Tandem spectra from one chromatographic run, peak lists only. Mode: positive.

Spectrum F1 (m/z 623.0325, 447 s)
540.0035 <100>; 623.0294 <93>; 477.9885 <43>; 393.9715 <37>; 558.0215 <33>; 455.9834 <24>; 475.9937 <23>; 415.9720 <20>
413.9704 <17>; 540.9995 <16>; 331.9537 <14>; 125.9897 <12>; 289.9433 <12>; 351.9628 <12>; 457.9779 <10>; 291.9357 <9>
269.9384 <8>; 478.9762 <8>; 245.9366 <7>; 373.9672 <7>; 287.9405 <7>; 290.9254 <6>; 371.9605 <6>; 353.9470 <6>
309.9491 <6>; 395.9434 <6>; 391.9699 <6>; 395.9714 <6>; 267.9452 <5>; 333.9487 <5>; 204.9755 <5>; 329.9557 <5>
254.9269 <5>; 559.0080 <5>; 247.9257 <5>; 414.9725 <4>

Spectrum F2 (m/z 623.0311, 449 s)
540.0048 <100>; 623.0309 <86>; 477.9877 <40>; 558.0212 <38>; 393.9691 <36>; 455.9912 <27>; 475.9974 <23>; 413.9753 <18>
541.0107 <16>; 331.9525 <16>; 415.9690 <16>; 351.9558 <15>; 289.9471 <12>; 353.9572 <11>; 457.9799 <9>; 395.9665 <8>
269.9374 <7>; 477.9207 <7>; 478.9846 <6>; 247.9305 <6>; 354.9497 <5>; 292.9283 <5>; 415.9259 <5>; 478.9519 <5>
291.9318 <5>; 542.0067 <5>; 333.9219 <5>; 274.9316 <5>; 267.9429 <5>; 373.9688 <4>; 352.9496 <4>; 336.9573 <4>
559.0075 <4>; 333.9571 <4>; 329.9464 <4>; 394.9695 <4>

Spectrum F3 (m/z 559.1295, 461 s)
559.1299 <100>; 184.0718 <7>; 134.9908 <6>; 225.0675 <4>; 225.0313 <4>; 223.0538 <4>; 305.2444 <3>; 227.0353 <3>
250.1836 <3>; 302.0447 <3>; 546.5288 <3>

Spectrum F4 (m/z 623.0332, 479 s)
540.0062 <100>; 623.0278 <92>; 477.9886 <38>; 558.0191 <31>; 393.9701 <28>; 475.9948 <20>; 541.0096 <19>; 455.9810 <16>
331.9513 <13>; 413.9826 <13>; 289.9455 <11>; 351.9500 <11>; 539.9047 <10>; 457.9825 <10>; 415.9657 <8>; 353.9564 <7>
559.0243 <7>; 267.9393 <7>; 352.9384 <6>; 291.9355 <6>; 539.8297 <6>; 287.9297 <6>; 478.9906 <5>; 456.9936 <5>
478.9420 <5>; 269.9381 <5>; 373.9691 <5>; 125.9817 <5>; 270.0063 <5>; 477.9002 <4>; 274.9225 <4>; 371.9536 <4>
411.9908 <4>; 135.0052 <4>; 391.9625 <4>; 394.9599 <4>

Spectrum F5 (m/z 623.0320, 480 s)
540.0068 <100>; 623.0311 <80>; 477.9879 <34>; 558.0106 <33>; 475.9902 <22>; 455.9860 <21>; 393.9589 <19>; 331.9500 <14>
413.9592 <14>; 541.0143 <13>; 457.9850 <11>; 287.9461 <10>; 415.9765 <9>; 415.9612 <9>; 351.9524 <7>; 353.9430 <7>
269.9423 <6>; 289.9446 <5>; 349.9664 <5>; 373.9642 <5>; 309.9494 <5>; 204.9729 <5>; 274.9258 <5>; 290.9015 <5>
292.9181 <5>; 395.9690 <5>; 333.9519 <4>; 125.9939 <4>; 311.9443 <4>; 184.0650 <4>; 414.9827 <4>; 557.9230 <4>
285.9448 <4>; 455.9205 <4>; 391.9761 <4>

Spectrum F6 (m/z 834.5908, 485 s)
184.0703 <100>; 146.9781 <23>; 651.5284 <15>; 775.5215 <12>; 774.5844 <7>; 185.0683 <7>; 654.6094 <7>; 778.6022 <7>
652.5856 <6>; 650.5837 <5>; 653.6049 <5>; 200.9503 <5>; 134.9998 <5>; 494.8358 <4>; 226.9466 <4>; 208.0005 <4>

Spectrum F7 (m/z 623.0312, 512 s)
540.0073 <100>; 623.0307 <86>; 477.9931 <43>; 475.9986 <36>; 415.9712 <31>; 393.9716 <28>; 558.0033 <28>; 413.9807 <18>
455.9860 <17>; 289.9425 <16>; 457.9863 <16>; 541.0172 <13>; 269.9346 <12>; 331.9545 <12>; 455.9460 <11>; 291.9343 <11>
226.9540 <10>; 373.9627 <10>; 290.9309 <8>; 311.9463 <8>; 349.9564 <8>; 351.9694 <8>; 602.0142 <7>; 309.9539 <7>
329.9566 <7>; 246.9126 <7>; 353.9381 <7>; 185.9488 <7>; 247.9229 <6>; 292.9236 <6>; 395.9709 <6>; 415.9146 <6>
371.9543 <6>; 167.9965 <6>; 288.9936 <5>; 204.9608 <5>

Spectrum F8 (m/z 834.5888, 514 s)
184.0714 <100>; 146.9809 <21>; 778.5994 <17>; 654.6196 <13>; 652.5956 <13>; 651.5438 <11>; 207.9979 <10>; 653.6100 <9>
200.9519 <9>; 776.5961 <7>; 226.9535 <7>; 775.5306 <6>; 135.0040 <6>; 650.5831 <6>; 653.5434 <5>; 655.6197 <5>
774.5855 <5>; 654.5554 <5>; 775.4725 <5>; 768.5388 <5>; 649.5125 <4>

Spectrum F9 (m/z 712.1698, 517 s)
709.1710 <100>; 710.1747 <69>; 708.1674 <15>; 712.1672 <11>; 200.9467 <7>; 710.0468 <5>

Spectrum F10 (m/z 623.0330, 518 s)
540.0037 <100>; 623.0306 <90>; 477.9812 <52>; 475.9810 <33>; 539.9523 <32>; 558.0134 <29>; 455.9826 <24>; 393.9598 <24>
415.9727 <23>; 331.9511 <18>; 289.9429 <16>; 226.9489 <15>; 216.9269 <14>; 413.9888 <12>; 457.9888 <12>; 416.9641 <12>
329.9704 <11>; 158.9659 <11>; 391.9723 <10>; 349.9701 <10>; 541.0113 <10>; 311.9462 <9>; 248.9800 <9>; 352.9401 <9>
351.9576 <8>; 135.0022 <8>; 457.9561 <7>; 291.9348 <7>; 540.9583 <7>; 184.8900 <7>; 291.9039 <7>; 227.9516 <6>
245.9427 <6>; 247.9364 <6>; 559.0052 <6>; 621.4073 <6>

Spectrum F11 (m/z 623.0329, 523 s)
623.0323 <100>; 540.0062 <98>; 477.9833 <56>; 393.9728 <28>; 558.0104 <25>; 226.9526 <23>; 331.9490 <19>; 475.9902 <19>
415.9664 <19>; 455.9906 <19>; 289.9477 <18>; 413.9604 <15>; 539.9094 <14>; 541.0088 <13>; 200.9531 <13>; 287.9391 <10>
158.9616 <10>; 351.9577 <10>; 478.9699 <9>; 216.9216 <8>; 245.9411 <7>; 332.9429 <7>; 246.9188 <7>; 247.9339 <7>
411.9835 <6>; 457.9853 <6>; 176.0668 <6>; 395.9384 <6>; 373.9520 <6>; 250.9204 <6>; 267.9464 <6>; 557.9184 <6>
291.9005 <6>; 185.9436 <6>; 334.9333 <6>; 227.9344 <5>

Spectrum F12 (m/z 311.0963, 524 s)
279.0710 <100>; 311.0952 <26>; 280.0800 <17>; 264.0480 <9>; 210.0750 <4>

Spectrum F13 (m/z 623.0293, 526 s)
540.0055 <100>; 623.0311 <85>; 477.9869 <54>; 393.9705 <37>; 475.9917 <35>; 558.0046 <34>; 455.9843 <32>; 413.9705 <24>
415.9755 <24>; 226.9475 <22>; 158.9649 <21>; 289.9462 <14>; 290.0015 <14>; 602.0184 <14>; 269.9429 <14>; 373.9662 <13>
494.0035 <13>; 287.9532 <12>; 331.9459 <12>; 216.9113 <11>; 391.9778 <11>; 457.9749 <11>; 478.9875 <11>; 351.9500 <10>
620.1212 <10>; 540.9540 <10>; 125.9852 <10>; 395.9726 <10>; 206.9726 <10>; 542.0109 <9>; 291.9309 <9>; 329.9653 <8>
394.9643 <8>; 250.9131 <8>; 200.9360 <8>; 620.0897 <8>

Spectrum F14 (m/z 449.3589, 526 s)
449.3525 <100>; 176.0625 <9>; 309.2005 <6>; 107.9568 <6>; 184.8885 <5>; 400.7550 <5>; 447.3575 <4>; 185.1053 <4>
339.2756 <4>; 95.0858 <4>; 190.9285 <4>

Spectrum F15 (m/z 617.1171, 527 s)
617.1122 <100>; 216.9147 <16>; 226.9456 <15>; 296.8998 <7>; 134.9948 <6>; 218.9198 <5>; 289.0031 <4>; 343.9061 <4>
449.3468 <4>

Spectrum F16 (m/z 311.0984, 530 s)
279.0736 <100>; 311.0952 <22>; 264.0460 <13>; 280.0727 <11>; 259.0633 <8>; 278.9905 <4>

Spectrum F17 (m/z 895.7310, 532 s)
449.3528 <100>; 450.3570 <32>; 226.9516 <24>; 895.7407 <19>; 469.3352 <12>; 216.9163 <11>; 893.7325 <10>; 449.2663 <8>
450.3063 <7>; 447.3385 <7>; 158.9666 <6>; 638.4775 <6>; 317.2137 <6>; 270.9764 <6>; 336.9262 <6>; 184.0666 <6>
200.9511 <6>; 320.2310 <5>; 611.4534 <5>; 319.2213 <5>; 388.8542 <5>; 352.8930 <5>; 472.8847 <5>; 893.6084 <5>
354.8904 <5>; 469.2221 <5>; 232.8854 <4>; 613.4803 <4>; 319.1899 <4>; 341.8027 <4>; 756.5452 <4>

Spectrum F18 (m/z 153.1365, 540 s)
153.1372 <100>; 125.1074 <13>; 111.0883 <6>; 96.0674 <5>; 136.0759 <5>; 125.0831 <3>

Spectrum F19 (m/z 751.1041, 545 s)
751.1024 <100>; 226.9502 <40>; 184.0719 <31>; 216.9213 <29>; 158.9626 <14>; 134.9987 <12>; 218.9218 <12>; 342.8646 <10>
352.9007 <9>; 294.9379 <8>; 378.9174 <8>; 200.9511 <8>; 276.9366 <7>; 270.9602 <6>; 410.8441 <6>; 420.8730 <6>
286.9757 <6>; 640.5867 <5>; 412.8547 <5>; 478.9337 <5>; 412.9106 <5>; 420.9884 <5>

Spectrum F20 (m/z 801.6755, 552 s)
184.0711 <100>; 226.9504 <40>; 200.9505 <37>; 270.9776 <17>; 134.9924 <12>; 158.9631 <12>; 394.8508 <11>; 216.9181 <11>
146.9757 <10>; 336.9146 <9>; 326.8908 <8>; 264.2659 <7>; 460.8918 <6>; 260.9454 <6>; 248.8853 <5>; 226.8993 <5>
580.8117 <5>; 799.5475 <5>; 135.0287 <5>; 185.0630 <5>; 392.9006 <5>; 440.9001 <5>; 134.0199 <5>; 273.0847 <5>
362.9221 <5>; 277.8568 <5>; 537.5052 <5>

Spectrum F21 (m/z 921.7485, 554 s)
921.7496 <100>; 919.7322 <52>; 319.2242 <43>; 639.4833 <23>; 637.4434 <11>; 641.5127 <9>; 216.9230 <9>; 317.2073 <9>
226.9323 <8>; 226.9525 <8>; 638.4738 <8>; 640.4919 <8>; 318.2082 <8>; 320.2193 <7>; 642.5014 <7>; 625.5121 <6>
158.9727 <6>; 919.5934 <6>; 142.1615 <6>; 603.5562 <6>; 716.8837 <6>; 339.2776 <5>; 218.9141 <5>; 919.5392 <5>
265.2592 <5>; 599.4446 <5>; 270.9757 <4>; 378.9143 <4>; 782.5387 <4>; 918.1518 <4>; 918.7599 <4>; 597.4785 <4>
920.1314 <4>; 919.1388 <4>; 917.7413 <4>; 919.0894 <4>

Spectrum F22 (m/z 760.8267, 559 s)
184.0718 <100>; 226.9504 <57>; 216.9232 <41>; 158.9629 <19>; 352.8922 <14>; 200.9545 <13>; 420.8913 <13>; 216.8861 <10>
294.9372 <10>; 218.9198 <10>; 134.9993 <8>; 362.9226 <6>; 227.9591 <5>; 226.9020 <5>; 430.8987 <5>; 758.4941 <5>
284.8934 <5>; 354.8893 <5>; 597.4841 <5>; 185.0763 <4>; 426.8286 <4>; 107.9658 <4>; 488.8357 <4>

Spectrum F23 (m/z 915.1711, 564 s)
915.1755 <100>; 226.9505 <17>; 218.9181 <10>; 336.9241 <8>; 200.9486 <7>; 216.9164 <7>; 782.5211 <6>; 270.9720 <6>
378.8142 <5>; 912.7681 <5>; 146.9591 <5>; 315.0015 <5>; 269.9887 <5>; 560.4965 <5>; 158.9507 <5>; 396.9107 <5>
480.8456 <5>; 569.4097 <5>; 361.0229 <5>; 912.6836 <4>; 241.0322 <4>; 578.5098 <4>; 913.6459 <4>; 857.2198 <4>
223.0607 <4>; 478.8429 <4>; 658.5006 <4>; 242.8460 <4>; 362.0027 <4>; 468.2725 <4>; 599.5286 <4>; 911.7692 <4>
204.0493 <4>; 299.0569 <4>; 384.7995 <4>; 913.5544 <4>

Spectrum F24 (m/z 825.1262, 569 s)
825.1240 <100>; 226.9526 <58>; 216.9221 <34>; 420.8874 <15>; 134.9961 <15>; 218.9138 <15>; 200.9484 <12>; 384.8673 <11>
270.9832 <11>; 158.9666 <8>; 402.8241 <7>; 336.9268 <7>; 280.9125 <6>; 447.9037 <6>; 128.9516 <6>; 256.9809 <6>
823.0963 <6>; 184.0746 <6>; 206.8879 <6>; 226.9071 <6>; 174.9550 <5>; 410.8530 <5>; 276.8802 <5>; 352.8934 <5>
353.8889 <5>; 287.0275 <5>; 354.9943 <5>; 234.9609 <5>; 285.9294 <5>; 488.8455 <5>

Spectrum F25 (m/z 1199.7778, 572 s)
1199.7832 <100>; 226.9517 <23>; 158.9649 <9>; 362.8965 <8>; 134.9964 <7>; 170.1605 <7>; 446.8409 <7>; 226.9162 <6>
1197.7816 <6>; 294.9367 <6>; 397.2253 <6>; 206.9021 <6>; 656.8055 <6>; 760.8116 <6>; 488.8872 <6>; 600.8558 <6>
546.8633 <6>; 664.7848 <6>; 200.9447 <5>; 276.8608 <5>; 411.2960 <5>; 1008.7662 <5>

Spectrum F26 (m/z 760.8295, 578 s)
184.0719 <100>; 226.9489 <76>; 216.9200 <48>; 420.8781 <36>; 362.9272 <35>; 355.0736 <34>; 223.0637 <32>; 371.1071 <27>
354.8908 <23>; 352.8892 <19>; 430.9213 <18>; 158.9622 <16>; 299.0607 <16>; 135.0042 <16>; 356.0673 <16>; 422.8619 <15>
301.0620 <15>; 372.1042 <13>; 429.0901 <11>; 270.9763 <11>; 216.8865 <11>; 373.0870 <10>; 297.0850 <10>; 226.8863 <9>
299.0273 <8>; 488.8686 <8>; 224.0687 <8>; 556.8508 <7>; 176.0644 <7>; 285.0202 <7>; 359.0379 <6>; 226.0438 <6>
300.0745 <6>; 353.8995 <6>; 359.0034 <6>; 342.8722 <6>

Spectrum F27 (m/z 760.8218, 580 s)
226.9511 <100>; 216.9207 <56>; 184.0704 <46>; 200.9576 <18>; 158.9611 <16>; 352.9054 <15>; 218.9113 <11>; 284.9116 <10>
362.9274 <9>; 294.9319 <9>; 270.9739 <8>; 223.0616 <7>; 422.8795 <7>; 226.8959 <7>; 691.4979 <7>; 285.0116 <6>
135.0039 <6>; 430.8853 <5>; 355.0713 <5>; 299.0480 <5>; 286.0520 <4>; 185.0562 <4>; 430.9111 <4>; 674.4725 <4>

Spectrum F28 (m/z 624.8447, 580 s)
622.0255 <100>; 226.9510 <51>; 216.9226 <40>; 158.9635 <26>; 623.0338 <21>; 540.0062 <19>; 218.9248 <14>; 621.9475 <13>
477.9888 <10>; 200.9502 <8>; 475.9962 <6>; 455.9895 <5>; 354.8995 <5>; 478.9790 <5>; 557.9915 <5>; 393.9821 <4>
558.0372 <4>; 539.9543 <4>; 541.0203 <4>

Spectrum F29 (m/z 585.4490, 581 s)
585.4546 <100>; 134.9987 <12>; 158.9636 <12>; 529.3960 <12>; 176.0711 <6>; 226.9457 <6>; 529.3601 <5>; 175.9518 <5>
380.1840 <5>; 333.1664 <4>; 512.3763 <4>; 184.8839 <4>; 437.1715 <4>; 475.9865 <4>; 243.9358 <4>; 333.1413 <4>

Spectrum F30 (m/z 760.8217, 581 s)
226.9488 <100>; 184.0700 <68>; 216.9203 <36>; 158.9609 <28>; 355.0658 <17>; 218.9191 <12>; 420.8802 <10>; 200.9546 <10>
352.8904 <9>; 362.9202 <8>; 422.8410 <7>; 146.9744 <7>; 299.0627 <6>; 336.9257 <6>; 356.0729 <6>; 186.0816 <6>
284.9125 <6>; 294.9445 <6>; 164.0118 <6>; 270.9687 <6>; 758.6121 <6>; 430.9152 <5>; 162.0457 <5>; 258.9036 <5>
196.8564 <4>

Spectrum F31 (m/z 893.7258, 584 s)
893.7203 <100>; 226.9544 <70>; 317.2058 <42>; 158.9630 <23>; 216.9244 <23>; 639.4909 <17>; 318.2061 <17>; 420.8884 <14>
613.4826 <14>; 352.8920 <13>; 611.4614 <13>; 637.4797 <11>; 270.9798 <11>; 135.0027 <11>; 488.8763 <10>; 321.2443 <9>
362.9297 <9>; 430.9144 <8>; 218.9176 <8>; 641.5083 <8>; 227.9554 <7>; 285.0193 <7>; 640.4888 <7>; 638.4709 <7>
284.9649 <7>; 352.8391 <7>; 312.0471 <6>; 151.1098 <6>; 552.8033 <6>; 162.0451 <5>; 637.3842 <5>; 822.5068 <5>
362.9036 <5>; 243.9413 <5>; 822.6046 <5>; 164.9915 <5>

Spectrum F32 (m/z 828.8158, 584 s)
226.9506 <100>; 216.9235 <67>; 158.9665 <35>; 826.1228 <33>; 218.9134 <21>; 827.1301 <21>; 420.8757 <20>; 825.1168 <18>
352.8921 <17>; 200.9432 <15>; 354.9014 <12>; 354.8757 <12>; 284.9028 <11>; 135.0038 <10>; 294.9382 <10>; 827.0662 <10>
270.9767 <9>; 362.9113 <8>; 430.9093 <8>; 227.9614 <8>; 270.9555 <7>; 162.0504 <7>; 553.4128 <7>; 490.8668 <7>
433.1299 <7>; 527.2625 <7>; 158.9277 <6>; 488.8795 <6>; 380.9228 <6>; 283.7983 <6>; 270.0026 <5>; 488.8208 <5>
561.1111 <5>; 259.3256 <5>

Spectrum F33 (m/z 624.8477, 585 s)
622.0306 <100>; 226.9484 <70>; 216.9169 <38>; 623.0296 <36>; 158.9631 <30>; 540.0016 <21>; 218.9178 <16>; 558.0152 <12>
200.9519 <11>; 226.9079 <10>; 477.9878 <9>; 622.9416 <8>; 475.9812 <8>; 162.0442 <7>; 176.0622 <7>; 413.9794 <7>
393.9410 <6>; 541.0104 <6>; 297.2835 <5>; 135.0060 <5>; 184.9641 <5>; 352.8879 <5>; 621.8603 <5>; 294.9360 <5>
557.9545 <5>; 248.9799 <5>; 283.2600 <5>; 287.9614 <5>; 331.9539 <4>

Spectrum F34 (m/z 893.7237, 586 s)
893.7195 <100>; 226.9526 <60>; 317.2053 <44>; 216.9240 <29>; 158.9664 <24>; 352.9067 <21>; 611.4668 <16>; 638.4770 <15>
639.4902 <13>; 637.4494 <12>; 637.4988 <12>; 639.4521 <12>; 317.1684 <10>; 615.4885 <9>; 613.4751 <9>; 311.9287 <9>
611.4078 <8>; 270.9706 <7>; 420.8879 <7>; 482.9344 <7>; 318.2133 <7>; 640.5087 <6>; 284.9183 <6>; 362.8998 <6>
612.4645 <6>; 553.4064 <6>; 294.9194 <6>; 360.0370 <6>; 430.9191 <6>; 353.8916 <6>; 146.9735 <6>; 359.0323 <6>
462.8362 <5>; 622.8386 <5>; 422.8746 <5>; 622.0975 <5>

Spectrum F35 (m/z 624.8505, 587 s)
622.0253 <100>; 226.9484 <61>; 623.0367 <33>; 216.9224 <26>; 158.9617 <25>; 540.0070 <19>; 218.9163 <11>; 539.9703 <9>
477.9719 <9>; 558.0070 <8>; 621.9178 <7>; 475.9333 <7>; 413.9675 <7>; 541.0045 <6>; 621.4958 <6>; 476.0002 <6>
455.9650 <5>; 415.9920 <5>; 227.9574 <5>; 200.9479 <4>; 309.9565 <4>; 311.2951 <4>; 456.0045 <4>

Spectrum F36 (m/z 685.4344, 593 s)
685.4343 <100>

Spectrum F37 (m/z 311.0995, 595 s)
279.0720 <100>; 311.0994 <23>; 280.0769 <18>; 264.0446 <12>; 259.0722 <9>; 239.0554 <6>; 259.0453 <5>; 231.0595 <4>
176.0661 <4>; 309.2105 <4>; 240.0752 <4>; 281.0743 <4>; 309.3197 <4>

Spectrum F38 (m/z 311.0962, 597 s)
279.0727 <100>; 311.0957 <18>; 280.0749 <13>; 264.0457 <12>; 259.0694 <6>; 176.0629 <4>; 239.0604 <4>

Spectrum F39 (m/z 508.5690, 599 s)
508.5731 <100>; 158.9634 <8>; 284.3331 <6>; 176.0655 <6>; 200.9509 <5>; 282.3268 <5>; 135.0027 <5>; 211.1302 <4>

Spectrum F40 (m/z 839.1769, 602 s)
839.1801 <100>; 226.9517 <79>; 430.9114 <20>; 362.9300 <18>; 158.9647 <17>; 355.0740 <8>; 294.9423 <8>; 216.9108 <7>
218.9206 <7>; 270.9766 <6>; 431.9219 <6>; 134.9998 <5>; 299.0463 <5>; 227.9585 <4>; 298.0302 <4>; 228.9613 <4>
225.0420 <3>; 542.2379 <3>

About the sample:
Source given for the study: animalia
Mass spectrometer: maXis
Preparation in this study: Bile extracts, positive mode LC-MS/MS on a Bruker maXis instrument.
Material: bile
Method: positive mode LC-MS/MS, maXis
Data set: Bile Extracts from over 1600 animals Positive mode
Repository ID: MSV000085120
